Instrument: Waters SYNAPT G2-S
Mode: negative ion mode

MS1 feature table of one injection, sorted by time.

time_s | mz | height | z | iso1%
141 | 461.066 | 2.3e3 | - | -
141 | 551.142 | 1.3e3 | - | -
141 | 153.019 | 1.2e3 | - | -
141 | 443.188 | 4.5e2 | - | -
141 | 331.173 | 3.3e2 | - | -
142 | 190.050 | 2.6e3 | - | -
142 | 730.102 | 2.3e3 | 1 | 34
142 | 231.990 | 1.9e3 | - | -
142 | 609.137 | 1.7e3 | 1 | 28
142 | 261.041 | 1.6e3 | - | -
142 | 352.139 | 1.4e3 | - | -
142 | 277.091 | 8.1e2 | - | -
142 | 318.124 | 3.1e2 | - | -
143 | 584.137 | 4.3e3 | - | -
143 | 736.181 | 2.4e3 | - | -
143 | 365.178 | 1.8e3 | - | -
143 | 162.022 | 1.4e3 | - | -
143 | 172.097 | 1.4e3 | - | -
143 | 389.177 | 1.3e3 | - | -
143 | 285.132 | 1.1e3 | - | -
143 | 491.117 | 1.0e3 | - | -
143 | 181.013 | 8.8e2 | - | -
143 | 307.083 | 7.2e2 | - | -
143 | 374.124 | 5.3e2 | - | -
143 | 152.035 | 5.1e2 | - | -
143 | 433.111 | 4.5e2 | - | -
143 | 329.157 | 3.1e2 | - | -
145 | 483.090 | 3.2e3 | 1 | 25
145 | 353.030 | 2.4e3 | 1 | 17
145 | 424.160 | 2.4e3 | - | -
145 | 537.155 | 2.0e3 | - | -
145 | 169.086 | 1.2e3 | - | -
145 | 137.024 | 1.2e3 | - | -
145 | 157.050 | 1.1e3 | - | -
145 | 113.060 | 9.0e2 | - | -
145 | 204.069 | 7.5e2 | - | -
145 | 228.086 | 7.1e2 | - | -
145 | 313.163 | 6.7e2 | - | -
145 | 333.117 | 5.0e2 | - | -
146 | 259.026 | 3.6e3 | - | -
